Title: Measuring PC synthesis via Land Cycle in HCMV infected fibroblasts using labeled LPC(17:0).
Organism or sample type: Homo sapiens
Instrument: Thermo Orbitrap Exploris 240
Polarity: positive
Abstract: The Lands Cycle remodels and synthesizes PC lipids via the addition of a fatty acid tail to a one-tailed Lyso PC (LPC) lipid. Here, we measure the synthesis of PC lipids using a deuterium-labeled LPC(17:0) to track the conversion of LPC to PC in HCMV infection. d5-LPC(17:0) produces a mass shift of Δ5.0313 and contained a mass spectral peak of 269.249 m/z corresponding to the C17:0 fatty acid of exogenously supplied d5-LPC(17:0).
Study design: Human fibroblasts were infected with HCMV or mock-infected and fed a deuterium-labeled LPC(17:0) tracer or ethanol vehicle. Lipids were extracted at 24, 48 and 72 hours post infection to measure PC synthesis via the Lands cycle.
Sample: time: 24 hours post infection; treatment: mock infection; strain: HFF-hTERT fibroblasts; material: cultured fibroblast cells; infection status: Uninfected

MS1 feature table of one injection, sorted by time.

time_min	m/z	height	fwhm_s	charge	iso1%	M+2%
8.29	660.5559	1.0e5	5	-	-	-
8.29	608.5272	9.1e4	6	-	-	-
8.29	834.5222	9.1e4	4	-	-	-
8.29	777.6745	9.1e4	7	-	-	-
8.29	546.3594	8.4e4	7	-	-	-
8.29	312.3260	5.1e4	6	-	-	-
8.30	825.6834	4.5e5	12	1	62	22
8.30	769.5927	3.7e5	7	-	-	-
8.30	1172.7996	1.6e5	4	-	-	-
8.30	847.6639	8.2e4	6	-	-	-
8.30	804.5885	7.5e4	8	-	-	-
8.32	564.4313	2.4e5	142	-	-	-
8.32	1150.8172	2.1e5	4	-	-	-
8.32	778.5718	1.8e5	8	1	66	-
8.32	810.6363	1.4e5	18	-	-	-
8.32	892.5992	9.1e4	11	-	-	-
8.32	442.2952	6.2e4	7	-	-	-
8.33	636.5557	3.5e5	7	1	47	-
8.33	610.4100	7.5e4	56	-	-	-
8.33	850.5533	6.8e4	6	-	-	-
8.33	405.2102	5.9e4	6	-	-	-
8.34	641.5112	3.0e5	5	1	42	-
8.34	687.4776	2.8e5	4	1	44	-
8.34	852.6459	2.6e5	15	-	-	-
8.34	720.6494	2.3e5	6	-	-	-
8.34	858.6805	1.2e5	9	-	-	-
8.34	704.4678	8.5e4	3	-	-	-
8.34	818.5636	7.7e4	4	-	-	-
8.34	668.6183	5.9e4	5	-	-	-
8.36	837.6710	5.5e5	11	-	-	-
8.36	1215.9912	4.8e5	4	1	81	37
8.36	597.5088	4.2e5	4	1	39	-
8.36	594.5819	2.1e5	4	-	-	-
8.36	842.6527	1.9e5	15	-	-	-
8.36	601.5209	1.9e5	9	1	58	-
8.36	897.6346	1.8e5	11	-	-	-
8.36	1000.7637	1.7e5	3	-	-	-
8.36	790.6772	1.7e5	11	-	-	-
8.36	670.5614	1.3e5	6	-	-	-
8.36	800.6418	1.0e5	16	-	-	-
8.36	857.6779	1.0e5	11	-	-	-
8.36	877.6365	9.8e4	12	-	-	-
8.36	793.5929	9.2e4	14	-	-	-
8.36	846.6205	6.6e4	9	-	-	-
8.36	687.4954	5.6e4	7	-	-	-
8.37	576.5712	4.0e5	4	1	41	-
8.37	893.6233	1.9e5	13	1	74	-
8.37	737.7125	1.6e5	3	-	-	-
8.37	851.6376	1.4e5	13	-	-	-
8.37	1009.7664	1.3e5	3	-	-	-
8.37	836.1663	1.2e5	8	-	-	-
8.37	339.2893	9.1e4	7	-	-	-
8.37	440.3581	8.1e4	11	-	-	-
8.37	277.1796	6.4e4	8	-	-	-
8.38	845.6785	1.7e5	15	-	-	-
8.38	839.6793	1.6e5	9	-	-	-
8.38	1245.0272	1.5e5	3	-	-	-
8.38	971.6394	1.5e5	13	1	87	-
8.38	341.2685	1.0e5	29	-	-	-
8.38	890.6619	8.4e4	16	-	-	-
8.38	811.6405	5.5e4	10	-	-	-
8.40	834.6790	4.6e5	5	-	-	-
8.40	663.4954	3.4e5	5	1	46	-
8.40	780.6692	3.1e5	3	1	55	-
8.40	624.5557	2.8e5	7	1	31	-
8.40	920.6424	2.3e5	11	1	53	-
8.40	781.6356	2.2e5	6	-	-	-
8.40	766.5709	1.2e5	6	-	-	-
8.40	589.5188	1.1e5	5	-	-	-
8.40	664.6236	1.0e5	4	-	-	-
8.40	596.5271	9.9e4	3	-	-	-
8.40	602.4471	6.0e4	10	-	-	-
8.41	903.6520	5.4e5	12	1	56	16
8.41	313.2736	4.8e5	4	-	-	-
8.41	724.6447	2.1e5	6	1	65	-
8.41	786.6362	1.7e5	15	-	-	-
8.41	629.5111	1.6e5	8	-	-	-
8.41	898.6382	1.2e5	11	-	-	-
8.41	838.6743	1.1e5	6	-	-	-
8.41	766.6553	8.1e4	15	-	-	-
8.42	620.5972	4.2e5	7	1	50	-
8.42	829.6491	4.1e5	23	-	-	-
8.42	749.6242	3.0e5	19	1	31	-
8.42	607.4697	2.0e5	5	-	-	-
8.42	656.6184	1.7e5	6	-	-	-
8.42	823.6010	1.5e5	6	-	-	-
8.42	628.5871	1.5e5	5	-	-	-
8.42	722.7214	8.0e4	5	-	-	-
8.42	891.6651	6.0e4	5	-	-	-
8.44	844.6649	1.9e5	5	-	-	-
8.44	806.6858	1.2e5	5	-	-	-
8.44	299.0616	6.6e4	9	-	-	-
8.45	637.5375	1.5e5	9	-	-	-
8.45	708.6493	1.1e5	8	-	-	-
8.45	614.5713	1.0e5	5	-	-	-
8.45	844.5788	9.9e4	5	-	-	-
8.45	643.5822	8.1e4	5	-	-	-
8.47	798.6369	5.3e5	24	1	61	-
8.47	607.4333	9.5e4	36	-	-	-
8.47	558.4212	7.4e4	6	-	-	-
8.47	776.5430	7.3e4	11	-	-	-
8.47	503.3561	6.6e4	28	-	-	-
8.47	507.3656	6.0e4	11	-	-	-
8.48	684.5896	5.9e5	5	1	42	-
8.48	380.3522	3.3e5	5	1	27	-
8.48	833.6787	2.8e5	13	-	-	-
8.48	749.7119	2.1e5	4	1	69	-
8.48	788.6394	1.8e5	4	-	-	-
8.48	756.6341	1.5e5	7	1	45	-
8.48	791.6904	1.3e5	11	-	-	-
8.48	642.3424	8.0e4	15	-	-	-
8.48	840.7277	7.6e4	3	-	-	-
8.48	490.3890	5.7e4	11	-	-	-
8.49	721.7174	1.1e5	7	-	-	-
8.49	619.5272	9.8e4	6	-	-	-
8.49	521.3667	6.6e4	29	-	-	-
8.49	593.4657	4.6e4	8	-	-	-
8.51	839.6991	4.8e5	12	1	64	19
8.51	866.6623	4.7e5	15	1	51	-
8.51	775.6396	2.8e5	16	-	-	-
8.51	791.6344	1.9e5	16	-	-	-
8.51	579.5345	1.9e5	8	1	50	-
8.51	776.6045	1.4e5	15	-	-	-
8.51	795.6641	1.4e5	11	-	-	-
8.51	595.5293	9.5e4	5	-	-	-
8.51	531.4624	7.3e4	22	-	-	-
8.51	440.3581	7.0e4	10	-	-	-
8.51	602.4472	6.2e4	7	-	-	-
8.51	826.5693	5.3e4	8	-	-	-
8.52	782.6050	3.5e5	9	-	-	-
8.52	596.5975	2.6e5	5	-	-	-
8.52	617.5873	2.6e5	3	-	-	-
8.52	339.2892	2.1e5	5	-	-	-
8.52	622.5426	1.9e5	5	-	-	-
8.52	654.6030	1.8e5	5	-	-	-
8.52	682.6339	1.8e5	5	1	60	-
8.52	701.6809	1.5e5	4	1	47	-
8.52	740.6565	1.3e5	4	1	58	-
8.52	804.5871	1.3e5	8	-	-	-
8.52	582.5505	1.1e5	3	-	-	-
8.52	661.5178	9.9e4	4	1	47	-
8.52	668.6185	6.7e4	9	-	-	-
8.52	462.2658	6.5e4	34	-	-	-
8.52	767.6582	5.6e4	7	-	-	-
8.53	633.4852	2.1e5	5	1	37	-
8.53	716.6756	1.6e5	9	1	63	-
8.53	632.5820	1.4e5	8	1	43	-
8.53	656.5636	9.5e4	4	-	-	-
8.53	861.6804	8.2e4	11	-	-	-
8.53	469.4251	7.0e4	4	-	-	-
8.53	382.1706	6.8e4	23	-	-	-
8.53	325.2737	6.3e4	5	-	-	-
8.53	988.7645	5.2e4	3	-	-	-
8.55	747.7333	5.2e5	4	1	49	-
8.55	773.7290	2.0e5	3	1	33	-
8.55	663.5533	1.2e5	10	-	-	-
8.55	776.6413	8.5e4	16	-	-	-
8.55	579.4021	8.1e4	43	-	-	-
8.55	901.8161	4.9e4	3	-	-	-
8.55	605.5502	4.8e4	7	-	-	-
8.56	774.6366	5.1e5	20	-	-	-
8.56	748.5271	1.7e5	6	1	41	-
8.56	790.6329	1.5e5	11	-	-	-
8.57	823.6655	3.3e5	12	1	49	-
8.57	905.6664	7.2e4	7	-	-	-
8.59	622.6130	1.5e5	5	-	-	-
8.60	826.7122	3.3e5	4	1	53	-
8.60	848.6942	3.1e5	5	1	54	46
8.60	590.5870	1.8e5	5	-	-	-
8.60	904.6390	1.5e5	4	-	-	-
8.60	666.6395	1.3e5	4	-	-	-
8.60	591.5903	1.2e5	3	-	-	-
8.60	608.5976	1.1e5	3	-	-	-
8.60	922.6895	7.1e4	5	-	-	-
8.62	724.5270	3.6e5	7	1	53	-
8.62	849.6808	2.9e5	14	1	49	-
8.62	764.6391	2.3e5	18	1	54	-
8.62	913.8166	2.1e5	4	1	72	-
8.62	878.6848	1.4e5	3	-	-	-
8.62	668.5823	1.3e5	11	1	35	-
8.62	866.7430	8.4e4	4	-	-	-
8.62	902.6654	7.8e4	3	-	-	-
8.62	804.6932	6.2e4	7	-	-	-
8.62	492.4260	5.3e4	17	-	-	-
8.63	794.6857	4.7e5	4	1	54	-
8.63	722.6652	3.7e5	7	1	49	-
8.63	758.6050	2.8e5	7	1	41	-
8.63	821.6791	2.7e5	16	-	-	-
8.63	854.6622	2.5e5	15	-	-	-
8.63	859.6933	1.9e5	21	-	-	-
8.63	796.6660	1.2e5	18	-	-	-
8.63	780.5874	9.5e4	7	-	-	-
8.63	708.6496	7.0e4	5	-	-	-
8.63	277.1797	4.9e4	8	-	-	-
8.64	621.4853	4.9e5	4	1	41	-
8.64	670.6341	4.8e5	4	1	53	-
8.64	642.6027	4.4e5	4	1	50	-
8.64	610.5426	4.3e5	4	1	36	-
8.64	570.5503	3.5e5	3	1	35	-
8.64	742.6717	3.0e5	3	1	38	-
8.64	644.5627	2.8e5	4	1	36	-
8.64	583.5294	2.8e5	4	-	-	-
8.64	689.6809	2.5e5	3	1	43	-
8.64	742.6915	1.4e5	5	-	-	-
8.64	674.5036	1.2e5	7	-	-	-
8.64	920.6702	1.1e5	5	1	80	-
8.64	898.6880	1.0e5	4	-	-	-
8.64	770.7028	1.0e5	3	-	-	-
8.64	659.5008	8.5e4	5	-	-	-
8.64	774.5425	8.0e4	6	-	-	-
8.64	663.5339	6.3e4	3	-	-	-
8.64	856.6689	5.4e4	7	-	-	-
8.64	415.2115	5.2e4	16	-	-	-
8.66	634.6130	5.4e5	4	1	45	-
8.66	728.6555	4.4e5	4	1	45	-
8.66	643.5270	4.3e5	7	1	44	-
8.66	656.5950	3.2e5	4	1	53	34
8.66	649.5178	2.8e5	5	1	45	-
8.66	673.4985	1.5e5	4	-	-	-
8.66	735.7333	1.5e5	3	-	-	-
8.66	656.6185	1.4e5	4	-	-	-
8.66	800.6519	1.4e5	28	1	76	-
8.66	772.6631	8.0e4	5	-	-	-
8.66	666.6869	7.6e4	5	-	-	-
8.66	355.0699	6.8e4	19	-	-	-
8.67	603.5346	3.7e5	7	1	42	-
8.67	680.7023	3.5e5	4	1	35	-
8.67	750.5426	3.0e5	6	1	44	-
8.67	824.6520	2.6e5	28	1	56	-
8.67	860.6952	2.5e5	6	1	56	-
8.67	838.7115	2.2e5	4	1	38	-
8.67	844.6680	1.4e5	17	-	-	-
8.67	930.6542	1.3e5	5	1	67	-
8.67	848.6517	1.1e5	13	-	-	-
8.67	847.6943	9.5e4	16	-	-	-
8.67	652.6711	7.6e4	3	-	-	-
8.68	662.5717	2.5e5	5	1	64	-
8.68	790.6546	1.6e5	17	-	-	-
8.68	667.5268	1.6e5	6	1	56	-
8.68	746.6652	1.3e5	4	-	-	-
8.68	874.7481	8.6e4	12	-	-	-
8.68	891.6518	6.8e4	9	-	-	-
8.70	855.6656	1.5e5	19	-	-	-
8.72	946.6860	1.0e5	4	1	69	-
8.72	924.7038	9.1e4	7	-	-	-
8.72	892.7588	7.2e4	5	-	-	-
8.72	772.2733	5.6e4	7	-	-	-
8.72	574.3160	5.2e4	7	-	-	-
8.72	371.3154	4.9e4	12	-	-	-
8.74	843.6656	4.1e5	16	-	-	-
8.74	632.5972	2.8e5	5	1	51	-
8.74	791.6582	1.0e5	16	-	-	-
8.74	851.6359	5.3e4	3	-	-	-
8.75	631.6030	3.7e5	4	1	25	39
8.75	636.5583	2.9e5	5	1	31	-
8.75	706.6129	2.5e5	4	1	54	-
8.75	610.6130	2.0e5	4	-	-	-
8.75	339.2893	1.8e5	5	-	-	-
8.75	715.6968	1.5e5	5	1	59	-
8.75	596.5660	1.4e5	4	-	-	-
8.75	647.5015	1.3e5	4	1	38	-
8.75	668.6185	1.0e5	5	-	-	-
8.75	689.5865	7.9e4	3	-	-	-
8.75	697.6531	6.2e4	4	-	-	-
8.75	332.3208	5.0e4	3	-	-	-
8.77	836.6940	5.0e5	4	1	45	-
8.77	814.7120	4.3e5	4	-	-	-
8.77	642.6180	1.3e5	4	1	46	-
8.77	651.5533	1.1e5	10	-	-	-
8.77	762.5427	9.3e4	7	-	-	-
8.77	754.6718	8.1e4	3	-	-	-
8.77	682.6099	5.7e4	6	-	-	-
8.78	660.6285	1.1e5	4	1	49	-
8.78	892.6778	9.0e4	21	-	-	-
8.78	646.4734	4.9e4	7	-	-	-
8.81	804.7029	2.9e5	14	1	35	-
8.81	825.6817	1.1e5	14	1	52	-
8.81	918.6542	1.1e5	5	-	-	-
8.81	738.5426	9.2e4	7	-	-	-
8.81	420.2188	7.0e4	42	-	-	-
8.81	762.6367	6.1e4	11	-	-	-
8.82	721.5947	2.4e5	5	1	49	-
8.82	636.6288	2.4e5	5	1	49	-
8.82	830.6632	2.2e5	16	-	-	-
8.82	664.6239	1.7e5	4	-	-	-
8.82	749.7290	1.7e5	3	-	-	-
8.82	716.6396	1.5e5	3	-	-	-
8.82	648.6092	1.2e5	3	-	-	-
8.82	800.7331	7.4e4	3	-	-	-
8.82	895.6390	7.2e4	14	-	-	-
8.82	788.6517	5.8e4	27	-	-	-
8.82	725.5308	5.0e4	4	-	-	-
8.83	826.7122	5.5e5	5	1	58	-
8.83	723.7333	4.7e5	4	1	39	-
8.83	922.6584	9.2e4	15	-	-	-
8.83	808.7015	8.0e4	3	-	-	-
8.83	435.3218	5.8e4	9	-	-	-
8.85	663.4956	5.7e5	5	1	43	-
8.85	732.6283	1.9e5	3	1	44	-
8.85	715.5089	1.8e5	6	1	53	-
8.85	851.6967	1.2e5	28	1	73	-
8.85	850.6676	1.1e5	21	-	-	-
8.85	767.6580	8.9e4	18	-	-	-
8.85	732.4988	8.7e4	5	-	-	-
8.85	705.4801	8.6e4	4	-	-	-
8.85	427.3692	7.1e4	4	-	-	-
8.85	1037.7979	6.9e4	3	-	-	-
8.85	516.3320	5.1e4	12	-	-	-
8.86	577.5165	4.1e5	4	1	40	-
8.86	537.5241	4.0e5	3	1	42	-
8.86	724.6444	3.7e5	5	1	45	-
8.86	669.5770	3.5e5	4	1	42	-
8.86	555.5345	3.0e5	4	-	-	-
8.86	625.5399	2.2e5	5	-	-	-
8.86	829.6505	1.7e5	8	-	-	-
8.86	740.6397	1.1e5	11	-	-	-
8.86	656.6547	1.0e5	4	-	-	-
8.86	850.6287	1.0e5	7	1	64	-
8.86	601.4861	9.0e4	43	-	-	-
8.86	722.5266	8.5e4	30	-	-	-
8.86	973.6557	5.4e4	8	-	-	-
8.86	660.3530	4.9e4	15	-	-	-
8.88	619.6028	5.3e5	4	1	29	-
8.88	624.5582	3.6e5	4	1	42	-
8.88	658.5780	3.1e5	5	1	34	-
8.88	868.6780	2.8e5	17	1	59	-
8.88	703.6965	2.1e5	4	1	52	-
8.88	1244.0605	2.1e5	3	1	85	-
8.88	664.5870	1.7e5	5	-	-	-
8.88	774.7484	1.5e5	4	-	-	-
8.88	332.3206	1.4e5	3	-	-	-
8.88	1295.1444	1.2e5	3	-	-	-
8.88	944.6700	8.0e4	3	-	-	-
8.88	810.6360	7.7e4	5	-	-	-
8.88	738.5978	7.3e4	5	-	-	-
8.88	850.7480	7.2e4	15	-	-	-
8.88	923.6615	5.1e4	6	-	-	-
8.89	674.6241	5.7e5	4	1	48	-
8.89	775.7443	5.1e5	5	1	62	-
8.89	735.7331	4.1e5	4	1	54	-
8.89	742.6714	3.7e5	5	1	62	-
8.89	696.6058	3.6e5	4	1	51	-
8.89	584.5660	3.2e5	4	1	32	-
8.89	663.5334	2.7e5	5	1	44	-
8.89	1267.1486	2.7e5	3	1	80	-
8.89	612.6075	2.7e5	3	1	49	-
8.89	702.5429	2.3e5	5	1	32	-
8.89	597.5451	2.2e5	4	-	-	-
8.89	686.5842	2.2e5	5	1	50	-
8.89	905.6680	2.1e5	13	1	52	-
8.89	756.6868	2.1e5	5	1	66	-
8.89	673.6292	1.8e5	4	-	-	-
8.89	692.6656	1.3e5	5	-	-	-
8.89	726.5429	1.1e5	5	-	-	-
8.89	707.7019	1.1e5	4	-	-	-
8.89	761.7294	1.0e5	5	-	-	-
8.89	852.7275	9.1e4	4	-	-	-
8.89	851.6708	8.0e4	24	-	-	-
8.89	766.5801	7.6e4	17	-	-	-
8.89	874.7106	7.4e4	8	-	-	-
8.89	733.6980	5.2e4	3	-	-	-
8.90	341.3049	5.9e5	6	1	27	-
8.90	656.6185	5.5e5	6	1	48	-
8.90	687.5139	2.3e5	5	1	50	-
8.90	534.5244	2.3e5	5	-	-	-
8.90	660.6137	2.0e5	15	1	40	-
8.90	766.6550	1.7e5	15	-	-	-
8.90	696.6494	1.6e5	6	-	-	-
8.90	744.7072	1.5e5	11	1	44	-
8.90	826.6682	1.4e5	21	1	66	-
8.90	704.5041	1.2e5	5	-	-	-
8.90	863.6964	1.1e5	13	-	-	-
8.90	707.5402	8.5e4	3	-	-	-
8.90	672.5937	8.4e4	3	-	-	-
8.90	277.1797	7.6e4	52	-	-	-
8.90	882.6545	7.5e4	4	-	-	-
8.90	484.2752	4.7e4	16	-	-	-
8.90	657.5426	4.6e4	4	-	-	-
8.92	1216.0642	3.9e5	5	1	96	34
8.92	313.2736	3.6e5	7	1	21	-
8.92	835.6937	1.5e5	16	-	-	-
8.92	1009.8034	1.1e5	4	-	-	-
8.92	679.4301	1.0e5	4	-	-	-
8.92	857.6814	9.5e4	19	-	-	-
8.92	666.5723	8.2e4	9	-	-	-
8.92	677.4852	7.6e4	5	-	-	-
8.92	755.5016	6.9e4	3	-	-	-
8.93	641.5819	1.1e5	5	-	-	-
8.93	898.6857	8.3e4	4	-	-	-
8.93	685.5159	7.1e4	5	-	-	-
8.94	784.6654	1.1e5	6	1	49	-
8.94	824.6967	7.6e4	16	1	56	-
8.94	864.6995	5.9e4	16	-	-	-
8.96	606.6182	2.3e5	4	1	46	-
8.96	728.5582	7.3e4	6	-	-	-
8.96	956.6703	6.3e4	3	-	-	-
8.96	852.6459	6.0e4	5	-	-	-
8.97	828.7277	2.2e5	4	-	-	-
8.97	603.5324	1.6e5	5	-	-	-
8.97	581.5504	7.8e4	6	-	-	-
